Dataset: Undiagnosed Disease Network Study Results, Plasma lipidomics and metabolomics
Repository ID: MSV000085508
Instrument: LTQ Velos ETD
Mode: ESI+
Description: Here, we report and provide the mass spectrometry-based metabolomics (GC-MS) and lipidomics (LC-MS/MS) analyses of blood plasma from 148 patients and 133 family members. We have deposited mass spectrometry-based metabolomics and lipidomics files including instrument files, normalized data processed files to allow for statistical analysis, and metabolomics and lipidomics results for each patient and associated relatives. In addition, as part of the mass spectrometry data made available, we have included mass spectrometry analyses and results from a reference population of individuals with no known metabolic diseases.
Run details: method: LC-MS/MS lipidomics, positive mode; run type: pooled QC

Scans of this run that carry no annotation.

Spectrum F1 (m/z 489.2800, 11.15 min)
mass:
123.1552,269.2101,283.1656,317.2304,329.2033,359.3073,377.1630,401.3128,415.3642,429.2824,431.3987,443.3981,445.3505,453.3710,454.2538,471.4439,472.3323,480.7972
Abund:
7,6,6,14,7,10,17,15,9,20,18,8,10,13,9,100,33,33

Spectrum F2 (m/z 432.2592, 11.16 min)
mass:
303.3146,311.3890,312.2757,313.2813,321.0141,322.9749,333.2051,345.1295,373.2383,375.3067,387.2840,388.3623,389.2725,397.3774,398.2545,405.2467,415.2420,416.2488
Abund:
6,6,8,14,10,6,7,12,16,11,10,5,7,8,8,5,100,58

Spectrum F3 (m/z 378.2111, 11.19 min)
mass:
97.0575,99.0388,101.0716,109.0282,111.0870,113.0765,115.1124,123.1101,141.1702,157.1141,171.1076,248.1888,318.2414,319.3362,343.2588,359.3484,360.2599,361.2058
Abund:
43,43,11,11,23,27,34,36,13,40,11,31,11,11,29,35,100,88

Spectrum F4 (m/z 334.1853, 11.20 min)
mass:
97.0713,99.0982,101.0581,111.0873,113.0786,115.0824,123.1069,131.1654,157.0829,167.0933,169.1135,171.1425,215.1597,271.2412,274.2928,299.1085,316.2153,317.1960
Abund:
46,24,34,12,24,17,14,12,17,16,17,23,17,12,15,21,72,100

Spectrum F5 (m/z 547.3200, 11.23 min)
mass:
123.0346,415.3055,417.2996,433.2247,447.3658,459.3134,473.3664,485.4685,487.3141,488.3984,489.3392,501.3993,503.3992,511.4649,512.3902,528.4730,529.4263,530.3235
Abund:
4,4,12,5,6,9,5,6,16,4,13,4,8,11,6,33,100,25

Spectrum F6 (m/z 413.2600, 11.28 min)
mass:
123.1115,170.9333,189.0121,209.1863,223.1521,267.1402,281.1204,283.1745,301.1411,313.1605,325.2244,339.2315,353.0266,367.2688,377.2963,394.2779,395.2431,396.3383
Abund:
5,5,4,5,7,4,6,13,100,23,13,5,15,6,4,6,33,10

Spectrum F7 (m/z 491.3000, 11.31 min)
mass:
319.1754,337.3649,361.3284,377.3175,391.3066,403.3405,417.3527,429.4142,431.4101,433.3403,445.4693,447.4122,455.3751,456.4120,472.5303,473.4247,474.3011,482.7745
Abund:
9,6,9,6,8,14,8,11,25,19,7,8,14,11,23,100,29,6

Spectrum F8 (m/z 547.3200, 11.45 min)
mass:
341.2584,417.2768,433.3688,443.4362,459.2619,471.4250,473.3878,485.5263,487.2557,489.4780,501.4314,502.4470,503.4679,511.5145,512.3670,528.7070,529.5191,530.3958
Abund:
4,13,6,4,9,4,4,5,23,13,7,4,7,11,6,27,100,27

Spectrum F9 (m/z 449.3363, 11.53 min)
mass:
279.1939,291.2876,295.1735,319.2406,335.1196,349.2328,361.2892,387.3680,389.2059,391.2566,403.3221,405.3231,413.3208,414.2978,430.7603,431.4099,432.2870,449.3301
Abund:
9,9,8,15,14,13,17,10,53,20,14,9,13,9,26,100,24,90

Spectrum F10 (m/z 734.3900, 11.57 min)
mass:
181.0520,260.1638,302.2312,310.1908,348.1949,366.2178,369.1695,433.1735,448.3641,464.2463,466.3255,482.2940,528.2414,621.3342,678.3905,715.7155,716.5508,717.5756
Abund:
4,5,14,5,15,14,64,3,23,51,4,29,100,62,62,5,12,5

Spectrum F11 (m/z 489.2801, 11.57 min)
mass:
95.0849,97.0646,101.0597,123.0411,123.1171,133.0862,137.1327,181.0852,204.9803,209.0785,222.9910,241.0024,279.9089,291.1263,317.1052,330.2455,335.1159,353.1240
Abund:
4,4,4,6,6,6,4,4,45,4,43,4,3,15,74,5,100,7

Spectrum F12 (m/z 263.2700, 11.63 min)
mass:
104.9919,132.1380,203.1062,245.1161,245.1527,245.2256
Abund:
11,100,3,4,9,4

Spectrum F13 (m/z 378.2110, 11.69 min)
mass:
97.1179,99.0468,111.1011,113.1207,115.1272,123.0905,141.0600,142.1362,156.9952,181.2265,191.1917,248.3041,318.1854,327.1664,343.3312,359.3449,360.3082,361.1865
Abund:
32,54,24,29,40,17,25,13,37,13,11,21,12,10,12,36,100,60

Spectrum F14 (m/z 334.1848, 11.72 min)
mass:
97.1355,101.0458,109.0576,113.0909,115.1496,123.1045,125.0072,131.0461,149.1377,157.1864,167.1498,169.0746,171.1628,215.1365,274.2285,299.2090,316.2043,317.1889
Abund:
23,30,15,23,30,19,15,15,20,24,30,38,38,13,14,19,91,100

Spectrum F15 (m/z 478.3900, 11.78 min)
mass:
113.0583,123.0613,157.0908,277.0304,348.2962,377.2575,379.3116,415.3590,417.3327,418.2767,419.2497,420.2642,442.3556,443.2882,459.4314,460.3605,461.2705,469.5579
Abund:
10,10,9,8,8,9,8,8,8,13,20,9,12,22,26,66,100,8

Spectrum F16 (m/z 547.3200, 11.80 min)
mass:
179.1662,229.2155,295.2176,309.3407,319.2475,387.3690,405.3987,416.6595,417.3740,459.4088,487.3560,489.3943,510.8489,511.5280,512.4383,528.5917,529.5411,530.3812
Abund:
4,4,4,4,4,5,5,4,17,9,12,10,4,9,7,29,100,29

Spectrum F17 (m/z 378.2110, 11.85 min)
mass:
97.1252,99.0042,101.1408,111.1058,113.0759,115.1486,123.0350,141.1193,142.1492,157.1169,227.2023,231.1970,248.2025,318.2235,343.0446,359.3537,360.2957,361.2097
Abund:
25,44,15,27,33,33,34,31,11,41,11,14,33,20,19,34,100,75

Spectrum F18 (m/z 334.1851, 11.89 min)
mass:
101.1161,111.0360,113.1465,115.1504,123.0713,131.0298,149.1519,157.1662,169.1036,171.0926,267.2606,271.2817,274.2561,276.2455,298.3022,299.2200,316.2337,317.1959
Abund:
36,11,28,22,16,18,12,27,20,24,11,16,24,11,11,24,97,100

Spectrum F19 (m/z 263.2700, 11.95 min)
mass:
104.9920,132.1381,217.1219,245.1167,245.1527,245.2262
Abund:
10,100,3,3,7,3

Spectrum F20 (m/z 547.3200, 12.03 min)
mass:
245.0899,417.2434,433.2894,459.2969,471.2816,485.5177,487.2804,489.2642,501.5070,503.3698,510.6797,511.4524,512.2690,528.5203,529.4799,530.3631,538.1772,538.8175
Abund:
5,17,5,9,5,5,17,16,6,5,5,10,9,23,100,35,4,4

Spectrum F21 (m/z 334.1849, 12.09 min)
mass:
97.0826,101.0822,109.1371,113.0692,123.1660,125.1565,149.1327,157.1765,167.1091,169.1456,171.1308,203.1785,215.1479,271.2046,274.2881,276.0688,316.3374,317.2475
Abund:
51,31,24,34,14,11,26,32,32,27,30,12,26,19,24,11,92,100

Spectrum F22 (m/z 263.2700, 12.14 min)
mass:
104.9920,132.1380,245.1165,245.1528,245.2255
Abund:
10,100,4,7,3

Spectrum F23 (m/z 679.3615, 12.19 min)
mass:
235.1051,279.0382,377.3895,435.3320,453.2118,471.5521,491.3624,509.5511,549.5620,555.4626,561.4607,591.3703,619.5078,621.3406,623.4646,660.5721,661.7751,662.8067
Abund:
13,15,15,17,19,15,22,13,30,14,22,30,53,42,15,13,100,25

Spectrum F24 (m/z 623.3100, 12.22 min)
mass:
147.1167,148.1199,189.1635,223.0515,239.0463,244.9969,295.1086,296.1123,321.0278,322.0319,377.0906,378.0940,433.1530,434.1563,435.1589,510.1884,566.2498,623.3151
Abund:
10,5,3,3,3,10,5,4,4,3,9,8,54,77,11,3,4,100

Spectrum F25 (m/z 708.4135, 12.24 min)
mass:
321.2066,330.7975,380.2028,450.4510,462.9894,554.3997,578.5486,615.5395,621.4965,622.5621,648.4313,650.4318,664.2696,673.3602,678.4387,683.3154,690.6684,691.5829
Abund:
7,6,7,7,7,7,10,10,100,14,16,15,8,16,9,16,26,21

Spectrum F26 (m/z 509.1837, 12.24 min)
mass:
223.0533,279.1344,397.0565,453.0941
Abund:
13,9,5,100

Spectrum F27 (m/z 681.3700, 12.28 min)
mass:
295.2177,367.3169,379.2328,409.3775,423.0795,435.3169,500.4741,508.2923,549.5377,551.3319,565.3483,593.5251,621.2596,622.3194,625.5709,639.4550,662.8889,663.5237
Abund:
6,7,5,5,5,7,8,4,5,11,5,9,31,100,6,16,5,7

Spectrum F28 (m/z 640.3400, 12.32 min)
mass:
388.2772,407.2187,433.2118,434.2788,510.3750,540.2179,580.3787,582.9659,584.3670,605.3439,610.4105,621.9644,622.7126,623.4718
Abund:
5,3,12,16,4,5,5,9,24,6,3,6,20,100

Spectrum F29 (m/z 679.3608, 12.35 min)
mass:
174.1764,362.4218,377.1732,407.2607,419.2747,423.4173,449.5095,494.1392,509.5109,521.2946,545.4553,575.5197,595.4601,621.4996,633.7595,645.7617,661.5020,662.6868
Abund:
37,39,58,33,20,69,28,53,62,34,30,18,49,47,31,20,100,62

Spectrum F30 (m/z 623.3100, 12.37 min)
mass:
147.1167,148.1201,189.1636,190.1666,239.0465,244.9968,295.1089,296.1122,321.0281,377.0902,378.0941,433.1531,434.1564,435.1593,510.1873,566.2486,623.3153
Abund:
8,4,3,2,3,6,4,3,3,7,6,45,68,11,3,4,100

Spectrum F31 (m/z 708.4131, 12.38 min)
mass:
295.2230,433.4666,464.4120,494.2572,517.2645,533.3824,550.1659,578.4839,587.3608,620.5879,621.4115,623.3057,650.4935,664.6000,673.5685,689.9907,690.7332,691.4887
Abund:
15,15,24,18,18,26,20,33,15,21,100,19,16,15,29,25,22,83

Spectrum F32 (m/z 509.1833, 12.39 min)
mass:
223.0602,279.1339,397.0730,453.1799
Abund:
13,9,6,100

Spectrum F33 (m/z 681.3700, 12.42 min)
mass:
365.2561,409.2937,437.2292,493.3030,500.5910,549.4274,551.3007,565.1730,581.3174,593.2914,607.4214,621.3151,622.4087,623.3489,662.6185,663.5432,664.4689,672.4420
Abund:
25,20,33,19,23,19,42,21,23,34,23,100,99,30,33,76,28,26

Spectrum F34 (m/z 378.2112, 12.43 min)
mass:
97.0378,99.0508,101.1407,111.1296,112.9936,115.0831,123.1484,141.1657,157.1541,195.1628,231.1555,248.2162,318.2969,327.3013,342.3792,343.3498,360.3254,361.1709
Abund:
30,60,28,14,35,55,39,23,36,17,16,27,18,14,15,28,97,100

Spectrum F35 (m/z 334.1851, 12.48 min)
mass:
97.0951,99.1213,101.0850,111.1395,113.1346,115.1511,125.1231,149.0511,157.0737,167.0852,169.1647,171.1370,204.1446,215.1675,274.2393,299.1590,316.1156,317.1668
Abund:
40,21,35,15,27,31,11,25,20,11,25,34,15,24,15,18,69,100

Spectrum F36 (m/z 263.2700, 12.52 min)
mass:
104.9919,132.1379,245.1163,245.1527,245.2254
Abund:
11,100,4,6,4

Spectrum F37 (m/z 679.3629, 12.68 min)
mass:
363.2086,377.4024,435.1988,447.2665,475.4319,477.4052,491.3918,549.3095,591.2764,605.3273,617.4611,619.4799,621.3981,623.5639,644.2744,660.4239,661.5066,662.4550
Abund:
8,9,7,7,8,8,10,30,11,8,8,39,16,9,7,11,100,38

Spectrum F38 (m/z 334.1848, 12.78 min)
mass:
95.0512,99.0976,101.1262,111.1192,113.0496,123.1308,131.0928,149.1223,157.0725,167.1546,169.1673,171.1325,204.2314,215.1795,274.2600,299.1954,316.2996,317.1416
Abund:
10,26,25,16,30,12,12,20,17,12,17,20,16,11,10,13,75,100

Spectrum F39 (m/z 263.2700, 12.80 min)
mass:
104.9918,132.1379,245.1526
Abund:
10,100,6

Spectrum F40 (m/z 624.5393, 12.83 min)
mass:
133.0764,177.0423,221.0693,273.3256,283.2453,309.2215,327.2158,423.3339,467.3657,564.1298,566.4053,567.4041,579.4601,589.4866,606.3204,607.5142
Abund:
4,6,6,9,4,4,52,4,100,6,5,4,5,4,12,34

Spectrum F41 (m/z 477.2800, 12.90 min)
mass:
123.1064,346.2994,347.1560,377.2876,389.3482,400.2059,401.2675,403.3164,415.3533,417.3353,419.2371,421.2724,431.3466,441.3384,442.2892,458.4990,459.4015,460.2792
Abund:
5,4,7,4,5,5,5,5,5,20,12,4,7,12,7,14,100,46

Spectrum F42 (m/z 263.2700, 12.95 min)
mass:
104.9919,132.1380,245.1167,245.1527,245.2256
Abund:
9,100,3,6,3

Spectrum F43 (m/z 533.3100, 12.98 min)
mass:
123.0340,255.1810,345.0748,375.3051,403.2278,433.2663,445.3168,473.2461,475.3895,487.5099,489.3485,497.4471,498.3948,514.5889,515.4501,516.3715,521.8621,524.8317
Abund:
6,6,6,6,22,6,11,29,18,8,8,15,12,17,100,36,12,48

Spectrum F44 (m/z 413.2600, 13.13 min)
mass:
123.1334,171.0797,189.1118,209.1820,223.1006,267.2148,281.1761,283.2289,301.1460,313.1031,325.2623,339.2295,353.2015,355.2539,367.4266,377.3448,395.3195,396.2771
Abund:
4,6,5,8,8,7,5,16,100,31,11,6,18,7,8,6,44,12

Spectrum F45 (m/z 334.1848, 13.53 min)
mass:
99.1269,101.0860,109.1396,111.0785,113.0382,115.0641,149.0684,157.0646,167.1037,169.1478,171.1716,215.1797,257.2004,274.2303,298.1742,299.1835,316.1870,317.1746
Abund:
16,24,11,15,27,26,23,18,11,21,23,21,11,11,14,14,54,100

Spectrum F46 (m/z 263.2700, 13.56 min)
mass:
104.9919,132.1379,245.1527,245.2254
Abund:
10,100,7,3

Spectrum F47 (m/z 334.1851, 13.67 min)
mass:
97.1335,99.0170,101.0629,109.0771,113.1254,123.1613,131.1086,149.1130,157.0775,167.1455,169.1399,171.1212,215.0468,274.3023,298.1944,299.0983,316.2585,317.1414
Abund:
27,26,30,16,26,16,9,22,15,19,21,24,18,9,15,11,66,100

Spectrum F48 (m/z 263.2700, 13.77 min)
mass:
104.9919,132.1379,245.1529
Abund:
9,100,5

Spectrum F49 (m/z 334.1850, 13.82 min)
mass:
97.0940,99.1149,101.0390,109.0919,113.0207,115.0048,141.1181,149.0964,157.0854,167.1070,169.2129,171.1643,215.2365,274.2445,298.1997,299.2753,316.3373,317.1798
Abund:
40,13,28,18,26,29,14,30,22,16,31,19,22,15,13,32,84,100

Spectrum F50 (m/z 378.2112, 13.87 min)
mass:
101.0984,111.1454,113.1539,123.1012,141.1071,142.1598,157.0692,171.1371,195.2133,248.1660,290.2339,294.7883,318.2212,319.3641,343.2687,359.3963,360.3317,361.1909
Abund:
20,32,32,33,25,12,47,11,18,28,14,10,23,12,20,19,100,74

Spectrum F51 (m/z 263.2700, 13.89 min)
mass:
104.9919,132.1380,245.1526
Abund:
9,100,6

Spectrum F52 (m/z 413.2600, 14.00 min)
mass:
170.9827,209.1184,223.0774,255.1714,269.2058,281.0688,283.2064,301.1415,313.1183,325.1684,339.1994,353.0875,355.2238,367.3696,377.2034,394.3217,395.2473,396.2470
Abund:
6,9,8,5,5,6,12,100,30,13,5,17,5,7,5,8,39,10

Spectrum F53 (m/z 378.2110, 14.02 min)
mass:
85.0869,101.0843,113.1293,123.1291,141.1416,155.1806,157.0575,159.1871,231.1692,248.2447,290.3371,293.0011,318.3110,319.2206,332.3215,343.2773,360.3547,361.2876
Abund:
8,35,41,30,21,20,48,8,11,37,12,7,21,10,8,21,100,94

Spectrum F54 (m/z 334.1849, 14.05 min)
mass:
97.1110,99.1129,101.0624,111.0582,112.9750,131.0566,141.0740,157.1866,167.1577,169.1262,171.1032,204.1686,215.1889,298.2202,299.1943,306.3508,316.2529,317.1636
Abund:
54,23,37,13,29,12,15,16,19,26,25,14,21,12,22,14,96,100

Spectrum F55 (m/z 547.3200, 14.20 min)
mass:
227.2085,305.3410,309.3318,341.2795,417.3401,447.1792,459.4134,471.3528,473.3568,487.2729,489.2594,501.4512,503.2884,511.4075,512.4247,528.5852,529.4885,530.4372
Abund:
5,6,5,5,18,6,14,9,5,18,18,9,9,9,11,33,100,44

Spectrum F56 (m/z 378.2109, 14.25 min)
mass:
96.1078,99.0665,101.1271,111.0415,113.0899,114.0749,115.1393,137.1676,141.1067,157.1407,231.1512,248.0784,265.2993,318.1656,320.2277,343.2829,360.2998,361.2729
Abund:
22,15,9,7,8,100,15,4,10,10,4,14,5,9,4,5,39,28

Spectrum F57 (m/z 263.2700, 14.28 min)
mass:
104.9919,132.1380,245.1526
Abund:
9,100,5

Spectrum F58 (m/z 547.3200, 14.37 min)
mass:
343.1610,415.2006,417.4037,433.3755,449.2686,453.3079,459.4507,469.4532,485.4032,487.2920,489.4594,501.4435,503.4153,511.4961,512.4204,528.6848,529.5186,530.5190
Abund:
6,7,18,8,6,6,11,6,6,22,16,10,10,10,14,43,100,55

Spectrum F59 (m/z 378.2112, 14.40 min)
mass:
96.1062,99.0236,101.0721,114.0795,115.1349,137.1296,141.1349,155.1248,157.1728,191.1596,248.1077,318.2693,319.1846,342.3222,343.2221,359.3670,360.3358,361.1965
Abund:
16,43,19,100,32,11,14,8,21,9,28,14,8,12,15,26,53,59

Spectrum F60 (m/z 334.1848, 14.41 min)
mass:
101.0540,111.1456,113.0568,115.1385,125.1361,141.1517,149.1687,157.1524,167.1675,169.1026,171.0616,274.2761,290.2810,298.3249,299.2495,306.3165,316.2839,317.1764
Abund:
36,17,36,23,10,9,15,19,15,25,32,8,9,8,9,11,83,100

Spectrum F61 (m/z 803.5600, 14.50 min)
mass:
170.0008,184.0730,219.1738,220.1774,221.1805,251.7664,445.4512,483.5821,493.3307,524.4396,565.4337,674.0887
Abund:
5,47,100,85,17,5,5,6,6,5,6,6

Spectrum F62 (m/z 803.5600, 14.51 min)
mass:
203.1487,204.2062,219.1988,220.1676,221.1776,729.6571,730.5536,784.8820,785.6217,786.5922
Abund:
5,4,100,75,16,4,10,5,17,52

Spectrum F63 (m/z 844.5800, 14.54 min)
mass:
291.2444,311.2726,512.3675,540.4656,542.4125,582.4395,714.6119,724.6846,756.6414,758.8862,759.7460,784.5100,785.5952,786.6860,809.2621,825.8014,826.5618,827.6835
Abund:
20,21,24,27,21,27,37,80,26,26,20,56,33,42,79,27,100,38

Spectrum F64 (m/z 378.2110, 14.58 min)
mass:
85.0248,97.0676,99.0338,101.0808,109.0598,111.1070,113.0322,115.1353,123.0028,141.0821,157.0638,248.1525,318.1859,342.1728,343.2783,359.3211,360.2682,361.1880
Abund:
13,24,41,15,10,17,17,22,25,20,28,24,18,10,18,16,100,55

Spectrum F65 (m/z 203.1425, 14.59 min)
mass:
85.1027,129.1561,131.1459,143.0783,145.1643,147.1385,157.0668,159.2097,161.1514,162.1017,167.1166,175.1789
Abund:
3,6,9,88,18,23,14,16,100,43,5,59

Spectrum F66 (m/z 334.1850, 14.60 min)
mass:
99.0370,101.1087,109.0717,111.0927,113.1021,115.0837,123.1408,141.1688,149.0719,157.1339,167.1805,169.0827,171.1939,215.2161,256.9806,299.2023,316.2426,317.1867
Abund:
26,32,17,16,33,23,14,13,16,22,18,25,20,20,17,25,61,100

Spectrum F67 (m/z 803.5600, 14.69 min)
mass:
184.1213,203.1780,219.1649,220.1593,221.1207,413.3212,561.4356,562.2596,673.3895,683.6465,729.4604,730.5662,743.4257,745.4437,767.7869,784.8493,785.7526,786.5877
Abund:
12,6,100,87,15,8,4,4,8,9,6,16,11,4,5,11,40,54

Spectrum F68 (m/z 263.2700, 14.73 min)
mass:
104.9919,132.1380,245.1528
Abund:
8,100,5

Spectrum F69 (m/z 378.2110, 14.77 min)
mass:
97.0310,99.0558,101.1062,111.1344,113.1388,114.0874,115.0654,123.0095,141.0681,142.1508,157.0011,230.9421,248.2055,318.2773,343.2023,359.3756,360.3069,361.2549
Abund:
38,35,19,17,28,11,43,32,20,11,41,12,28,11,24,17,100,50

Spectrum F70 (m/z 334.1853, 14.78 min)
mass:
97.1022,99.1270,101.0541,109.1301,111.1033,113.1013,115.0487,149.0871,157.0772,167.1231,169.0580,171.1751,215.2408,274.2343,276.2134,299.2010,316.3091,317.1110
Abund:
34,19,21,20,12,15,15,16,21,13,22,31,16,19,11,16,68,100

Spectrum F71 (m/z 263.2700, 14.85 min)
mass:
104.9920,132.1380,245.1164,245.1529
Abund:
9,100,3,5

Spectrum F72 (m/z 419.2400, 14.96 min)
mass:
113.1479,127.0773,149.0050,195.1358,261.1847,275.0884,293.1843,331.2957,359.2998,361.2278,363.2619,373.3288,375.3207,383.3673,384.3259,400.4259,401.3249,402.2026
Abund:
9,53,44,9,10,100,29,10,18,9,22,16,10,13,11,16,92,35

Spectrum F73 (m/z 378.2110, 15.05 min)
mass:
99.0417,101.1248,109.1454,111.0378,113.0577,115.0350,137.0888,141.1416,142.1768,157.0912,231.1673,248.1508,301.2583,318.2255,343.2998,359.3744,360.2825,361.2774
Abund:
43,30,14,23,33,37,20,30,12,35,12,32,12,12,15,26,100,82

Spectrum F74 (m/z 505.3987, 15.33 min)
mass:
277.3024,291.2403,300.2255,347.1496,375.1630,391.1624,401.2464,417.1202,445.3104,447.3167,459.3729,461.1807,469.2579,470.1589,486.5284,487.3867,488.2501,496.1748
Abund:
10,10,11,8,8,15,11,15,27,24,16,12,17,9,17,100,33,12
